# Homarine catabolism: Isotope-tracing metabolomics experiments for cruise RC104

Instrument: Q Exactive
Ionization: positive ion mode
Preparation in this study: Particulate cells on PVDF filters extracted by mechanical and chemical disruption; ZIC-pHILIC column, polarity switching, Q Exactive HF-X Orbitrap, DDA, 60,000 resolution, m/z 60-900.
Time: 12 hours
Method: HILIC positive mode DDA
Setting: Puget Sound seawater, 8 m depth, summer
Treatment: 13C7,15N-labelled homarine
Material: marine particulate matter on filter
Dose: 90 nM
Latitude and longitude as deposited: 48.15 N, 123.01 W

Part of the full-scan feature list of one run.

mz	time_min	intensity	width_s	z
234.1449	13.46	8.8e3	17	-
175.9524	13.46	7.5e3	21	-
324.0591	13.46	7.4e3	23	-
181.1628	13.46	7.3e3	66	-
305.1455	13.48	3.1e4	18	-
340.1292	13.48	8.9e3	16	-
244.1293	13.48	7.6e3	15	-
287.1714	13.50	1.9e4	16	-
112.0509	13.50	1.5e4	41	-
283.1252	13.52	1.1e4	16	-
299.1026	13.52	9.3e3	17	-
243.2067	13.52	6.7e3	75	-
125.0447	13.55	1.4e4	72	-
242.1135	13.55	8.5e3	16	-
324.2169	13.55	7.1e3	61	-
283.1376	13.57	2.4e4	18	-
522.2032	13.57	2.0e4	28	-
101.9847	13.59	3.4e4	197	-
142.0264	13.59	2.0e4	34	-
141.0221	13.59	9.0e3	148	-
73.5325	13.59	7.2e3	35	-
208.1697	13.59	7.1e3	68	-
187.1442	13.62	1.0e4	28	-
267.9764	13.62	1.0e4	90	-
223.0747	13.62	9.0e3	25	-
142.0518	13.64	5.4e4	191	-
425.8579	13.64	1.0e4	48	-
239.0214	13.64	6.6e3	58	-
346.9499	13.66	1.0e4	48	-
184.0031	13.66	1.0e4	93	-
188.9416	13.66	9.7e3	23	-
181.0309	13.69	5.6e4	20	-
141.1134	13.69	7.6e3	29	-
239.9642	13.71	3.9e4	108	-
199.0415	13.71	1.5e4	106	-
78.9563	13.71	1.3e4	106	-
96.0449	13.71	7.5e3	73	-
124.0040	13.74	1.9e4	109	-
237.9873	13.74	8.7e3	103	-
187.9449	13.74	7.4e3	59	-
218.8955	13.76	1.6e4	84	-
304.1614	13.76	1.5e4	20	-
327.9438	13.76	1.1e4	92	-
147.0078	13.76	8.7e3	172	-
512.8951	13.76	7.7e3	56	-
290.2688	13.78	7.3e3	43	-
143.0302	13.78	7.1e3	65	-
276.1554	13.78	6.7e3	21	-
215.1456	13.81	1.1e4	22	-
381.8682	13.81	7.6e3	39	-
136.9463	13.81	7.3e3	62	-
222.9526	13.81	6.8e3	21	-
215.9493	13.81	6.8e3	31	-
181.0309	13.83	6.0e4	41	-
300.9656	13.83	2.5e4	110	-
237.0009	13.83	2.5e4	99	-
305.9357	13.83	9.5e3	78	-
175.9523	13.83	8.1e3	15	-
269.9424	13.83	7.0e3	76	-
178.1227	13.83	6.9e3	28	-
186.9441	13.85	4.3e4	106	-
256.9757	13.85	2.9e4	106	-
122.9700	13.85	1.1e4	70	-
186.9610	13.85	1.1e4	200	-
138.0550	13.85	9.2e3	158	-
229.1992	13.85	7.5e3	92	-
434.9294	13.85	6.9e3	12	-
126.0316	13.87	8.2e3	38	-
303.9288	13.87	8.0e3	58	-
255.9416	13.90	1.0e4	68	-
228.2323	13.90	9.5e3	84	-
492.3238	13.90	6.6e3	31	-
260.9121	13.92	2.7e4	68	-
163.0328	13.92	2.4e4	112	-
328.9778	13.92	2.4e4	105	-
361.8933	13.92	1.3e4	45	-
182.0775	13.92	9.0e3	101	-
244.9346	13.92	7.8e3	101	-
222.9171	13.92	7.5e3	41	-
149.0135	13.92	6.9e3	63	-
283.9540	13.95	1.4e4	85	-
272.1426	13.95	1.4e4	33	-
273.1267	13.95	9.3e3	76	-
112.9316	13.95	6.9e3	82	-
226.9365	13.97	1.2e4	58	-
269.0105	13.97	9.4e3	106	-
172.9585	13.97	8.6e3	101	-
232.9837	13.97	8.3e3	104	-
422.8947	13.97	8.3e3	72	-
154.9478	13.99	2.8e4	106	-
268.8933	13.99	2.0e4	63	-
157.9795	13.99	1.8e4	109	-
179.9968	13.99	8.6e3	66	-
365.8908	13.99	7.4e3	40	-
261.9461	14.01	3.8e4	105	-
240.9982	14.01	2.8e4	113	-
263.9104	14.01	1.9e4	83	-
406.9173	14.01	1.8e4	62	-
277.9237	14.01	1.4e4	72	-
321.9009	14.01	1.3e4	89	-
384.4028	14.01	9.9e3	206	-
189.9700	14.01	8.7e3	34	-
409.8805	14.01	7.3e3	98	-
207.0728	14.01	6.9e3	37	-
236.8971	14.04	4.1e4	99	-
260.1508	14.04	2.6e4	157	-
141.0139	14.04	2.2e4	195	-
156.9826	14.04	1.4e4	34	-
333.0555	14.04	8.9e3	85	-
137.9804	14.04	8.2e3	98	-
197.9721	14.06	1.5e4	105	-
194.9404	14.06	1.0e4	62	-
121.9733	14.06	9.6e3	105	-
521.3582	14.06	6.9e3	17	-
211.9520	14.09	3.0e4	96	-
253.9649	14.09	2.2e4	102	-
167.0470	14.09	1.8e4	119	-
225.0207	14.09	1.3e4	110	-
165.0640	14.09	1.2e4	41	-
252.8711	14.09	8.6e3	93	-
212.9384	14.09	8.5e3	59	-
225.0295	14.09	8.4e3	90	-
167.0495	14.09	8.3e3	100	-
73.5324	14.09	7.2e3	10	-
114.9556	14.09	6.9e3	37	-
231.9830	14.11	2.9e4	109	-
334.0896	14.11	2.7e4	126	-
245.9275	14.11	2.2e4	103	-
139.0072	14.11	1.1e4	7	-
214.0692	14.11	1.1e4	7	-
62.9825	14.14	3.4e4	108	-
144.9275	14.14	2.7e4	100	-
204.9010	14.14	2.1e4	99	-
139.0283	14.14	1.1e4	29	-
345.9158	14.14	1.1e4	82	-
450.9071	14.14	1.1e4	45	-
102.0223	14.14	9.2e3	182	-
179.9557	14.14	8.3e3	39	-
180.9897	14.14	7.9e3	41	-
434.9296	14.14	7.8e3	24	-
165.0121	14.16	7.7e3	34	-
83.0152	14.16	7.5e3	25	-
263.9437	14.16	7.4e3	49	-
141.9767	14.16	7.0e3	27	-
167.0128	14.16	6.8e3	46	-
364.0651	14.16	6.7e3	14	-
148.9435	14.16	6.6e3	24	-
362.9274	14.18	2.5e4	99	-
221.0234	14.18	1.6e4	88	-
343.8954	14.18	1.1e4	58	-
305.9403	14.18	9.7e3	60	-
219.9296	14.18	8.5e3	79	-
65.0268	14.18	6.9e3	7	-
179.0104	14.20	1.9e4	90	-
405.8834	14.20	1.6e4	85	-
278.0635	14.20	1.0e4	28	-
261.1433	14.20	9.5e3	73	-
235.9669	14.20	7.1e3	73	-
136.9463	14.20	6.6e3	17	-
284.9880	14.23	2.8e4	110	-
229.9499	14.23	1.7e4	108	-
403.8501	14.23	1.3e4	51	-
283.0189	14.23	1.1e4	24	-
308.9297	14.23	8.2e3	68	-
127.0391	14.23	8.2e3	31	-
240.0142	14.23	7.7e3	16	-
324.2169	14.23	7.7e3	42	-
318.1121	14.25	1.6e4	125	-
183.0285	14.25	1.6e4	14	-
182.0315	14.25	1.4e4	114	-
361.9193	14.25	1.1e4	90	-
180.9397	14.25	8.6e3	21	-
175.9523	14.25	8.1e3	27	-
143.0108	14.27	6.4e4	197	-
247.9605	14.27	4.3e4	106	1
344.9554	14.27	2.7e4	106	-
140.0150	14.27	2.4e4	195	-
340.2675	14.27	1.9e4	202	-
206.9340	14.27	1.5e4	93	-
684.2561	14.27	1.4e4	20	-
219.9894	14.27	1.3e4	102	-
274.2740	14.27	9.8e3	281	-
225.0159	14.27	8.4e3	27	-
284.8672	14.27	6.8e3	40	-
303.9029	14.30	3.0e4	97	-
123.0490	14.30	1.4e4	42	-
202.9181	14.30	1.2e4	66	-
375.1161	14.30	1.1e4	48	-
320.9109	14.30	1.0e4	83	-
168.9461	14.30	8.8e3	86	-
280.8869	14.30	7.6e3	71	-
155.0872	14.30	6.9e3	18	-
223.9866	14.32	1.1e4	41	-
327.9178	14.32	1.1e4	85	-
236.8936	14.32	8.6e3	63	-
347.8927	14.32	8.4e3	35	-
101.0256	14.32	8.0e3	123	-
98.9888	14.32	7.6e3	109	-
276.8859	14.32	6.7e3	49	-
95.0496	14.34	4.7e4	186	-
170.9254	14.34	2.5e4	90	-
178.9030	14.34	2.1e4	86	-
173.9925	14.34	2.0e4	106	-
180.1092	14.34	1.6e4	143	-
337.8784	14.34	1.3e4	48	-
326.8837	14.34	1.2e4	65	-
340.0809	14.34	8.3e3	17	-
88.0878	14.34	7.9e3	76	-
212.9384	14.34	7.0e3	13	-
73.0403	14.34	6.9e3	56	-
208.1697	14.34	6.6e3	11	-
220.9196	14.37	4.2e4	102	-
196.9753	14.37	1.4e4	106	-
104.9082	14.37	1.1e4	184	-
453.8444	14.37	1.0e4	76	-
596.2392	14.37	9.0e3	20	-
215.9493	14.37	7.4e3	13	-
389.9056	14.37	7.1e3	28	-
112.0873	14.37	7.0e3	43	-
142.0039	14.37	7.0e3	71	-
136.9499	14.39	4.2e4	106	-
302.8689	14.39	1.6e4	62	-
183.0282	14.42	1.1e4	18	-
289.9171	14.42	9.2e3	109	-
181.0478	14.44	2.6e4	201	-
109.0764	14.44	7.1e3	211	-
224.9791	14.46	6.3e4	7	-
239.9225	14.46	4.1e4	4	-
298.9471	14.46	3.7e4	5	-
164.9205	14.46	3.5e4	5	-
299.9811	14.46	2.7e4	7	-
223.9451	14.46	2.6e4	5	-
274.9321	14.46	2.6e4	5	-
315.9587	14.46	2.5e4	7	-
217.9406	14.46	1.3e4	5	-
257.9206	14.46	1.3e4	4	-
199.9301	14.46	1.3e4	5	-
222.9110	14.46	1.1e4	5	-
297.8974	14.48	4.6e4	5	-
338.9240	14.48	4.6e4	6	-
284.1968	14.48	4.5e4	200	1
166.0145	14.48	3.5e4	7	-
322.9464	14.48	2.2e4	4	-
262.8879	14.48	2.1e4	4	-
285.9636	14.48	1.8e4	4	-
183.9651	14.48	1.4e4	7	-
281.9208	14.48	1.2e4	66	-
358.2011	14.48	7.7e3	116	-
257.1528	14.51	4.4e4	7	-
486.8590	14.51	3.7e4	4	-
520.3553	14.51	2.9e4	7	-
412.8913	14.51	2.2e4	6	-
394.9408	14.51	2.1e4	4	-
396.9137	14.51	2.0e4	4	-
371.8648	14.51	1.9e4	4	-
257.9324	14.51	1.4e4	7	-
343.2955	14.51	1.2e4	56	-
510.8463	14.51	9.9e3	7	-
261.0370	14.51	9.1e3	10	-
215.0809	14.53	7.0e4	6	-
189.0904	14.53	5.8e4	6	-
270.1481	14.53	2.7e4	7	-
601.8526	14.53	1.7e4	7	-
175.1230	14.53	1.0e4	93	-
352.2594	14.53	1.0e4	86	-
641.8175	14.53	8.3e3	15	-
193.1336	14.53	8.1e3	123	-
109.1015	14.55	7.3e3	45	-
95.0496	14.58	5.3e4	14	-
313.1433	14.58	1.3e4	109	-
234.1852	14.58	1.0e4	61	-
290.2688	14.58	8.7e3	19	-
74.0930	14.58	7.3e3	35	-
153.0507	14.58	6.9e3	28	-
245.0272	14.60	1.4e4	30	-
161.9706	14.60	9.2e3	35	-
825.4686	14.60	7.8e3	5	-
214.1094	14.62	1.1e4	36	-
74.1011	14.62	8.9e3	90	-
231.9932	14.62	8.0e3	9	-
128.0707	14.62	7.8e3	54	-
72.0853	14.62	7.6e3	87	-
222.0084	14.65	1.5e4	12	-
215.1456	14.65	9.2e3	28	-
101.0795	14.65	7.9e3	23	-
714.9484	14.65	7.8e3	27	-
132.6325	14.65	6.9e3	20	-
133.0376	14.67	3.0e4	20	-
823.4906	14.67	1.2e4	20	-
579.8706	14.67	8.9e3	17	-
269.9261	14.67	8.4e3	16	-
142.9963	14.67	6.8e3	11	-
95.0443	14.69	3.2e4	79	-
179.0097	14.69	2.0e4	23	-
391.0467	14.69	1.4e4	16	-
83.0658	14.69	1.1e4	45	-
392.2874	14.69	9.3e3	79	-
766.9923	14.69	8.8e3	19	-
99.0921	14.69	7.6e3	20	-
150.0267	14.69	7.1e3	22	-
60.0669	14.69	6.7e3	17	-
766.4930	14.71	4.7e4	10	1
880.4883	14.71	3.9e4	20	-
294.9750	14.71	3.4e4	26	-
364.0143	14.71	3.4e4	16	-
345.9886	14.71	3.2e4	16	-
577.9721	14.71	2.4e4	8	-
711.9887	14.71	1.9e4	11	-
263.9941	14.71	1.7e4	31	-
111.5411	14.71	1.5e4	23	-
254.9727	14.71	1.3e4	30	-
827.9460	14.71	1.2e4	32	-
83.0562	14.71	1.2e4	45	-
278.0117	14.71	1.2e4	27	-
690.9707	14.71	1.2e4	12	-
880.9875	14.71	1.2e4	19	1
651.0000	14.71	1.0e4	17	-
262.0342	14.71	9.5e3	19	-
103.0507	14.71	9.2e3	88	-
81.5211	14.71	9.1e3	65	-
229.1992	14.71	8.3e3	157	-
139.9789	14.71	8.0e3	23	-
151.0965	14.71	7.7e3	116	-
240.1423	14.71	7.6e3	78	-
580.9198	14.74	6.5e4	17	1
134.0271	14.74	6.5e4	19	-
249.0213	14.74	6.2e4	16	-
161.0590	14.74	5.8e4	20	-
650.5004	14.74	5.8e4	13	-
765.4944	14.74	5.5e4	20	-
367.9708	14.74	5.1e4	21	-
368.9051	14.74	4.9e4	20	-
460.9827	14.74	4.6e4	13	-
276.0529	14.74	4.4e4	17	-
881.4872	14.74	4.2e4	13	1
826.8848	14.74	4.2e4	15	-
597.9589	14.74	3.9e4	24	-
249.0183	14.74	3.7e4	16	-
482.9649	14.74	3.5e4	24	-
235.9504	14.74	3.2e4	26	-
177.9481	14.74	2.8e4	31	-
310.9525	14.74	2.8e4	24	-
535.5065	14.74	2.4e4	16	1
368.9423	14.74	2.1e4	23	-
409.9317	14.74	1.7e4	20	-
134.0320	14.74	1.6e4	16	-
231.9945	14.74	1.6e4	10	-
708.4968	14.74	1.4e4	11	-
251.9155	14.74	1.3e4	21	-
252.0131	14.74	1.3e4	12	-
165.1467	14.74	1.1e4	44	-
462.9785	14.74	1.0e4	11	-
170.0270	14.74	9.6e3	24	-
238.9811	14.74	9.4e3	27	-
252.0216	14.74	8.9e3	11	-
369.9666	14.74	8.4e3	23	-
259.0265	14.74	8.4e3	11	-
170.0964	14.74	7.2e3	26	-
143.0815	14.74	7.1e3	15	-
72.0775	14.74	6.8e3	72	-
134.0248	14.76	6.5e4	16	-
350.9317	14.76	6.5e4	21	1
695.9135	14.76	5.6e4	22	1
60.0582	14.76	3.2e4	30	-
810.9074	14.76	2.9e4	20	1
713.8865	14.76	2.5e4	27	-
99.5316	14.76	2.3e4	44	-
195.9587	14.76	1.9e4	31	-
596.9939	14.76	1.8e4	15	-
232.9993	14.76	1.8e4	14	-
153.9571	14.76	1.4e4	21	-
279.1590	14.76	1.3e4	51	-
256.2634	14.76	1.2e4	44	-
104.0373	14.76	9.9e3	52	-
367.9584	14.76	9.8e3	19	-
485.8956	14.76	9.3e3	23	-
621.0345	14.76	9.1e3	17	-
368.9131	14.76	8.8e3	21	-
198.1278	14.76	8.5e3	182	-
336.3259	14.76	8.3e3	74	-
825.4684	14.76	8.0e3	20	-
275.1753	14.76	7.9e3	19	-
73.0785	14.76	7.0e3	30	-
260.9985	14.76	6.7e3	32	-
225.2073	14.79	2.0e4	592	-
90.5264	14.79	1.5e4	48	-
828.8809	14.79	1.4e4	16	-
595.9972	14.79	1.3e4	12	-
765.9936	14.79	1.3e4	15	-
824.4891	14.79	1.2e4	16	-
118.1229	14.79	8.9e3	165	-
506.0410	14.79	8.5e3	15	-
133.0561	14.79	8.4e3	19	-
74.0931	14.79	8.2e3	58	-
712.9528	14.80	2.9e4	34	-
339.3449	14.80	2.8e4	46	-
94.5459	14.80	2.7e4	13	-
651.4986	14.80	2.4e4	17	-
215.1455	14.80	1.5e4	8	-
464.8767	14.80	1.5e4	12	-
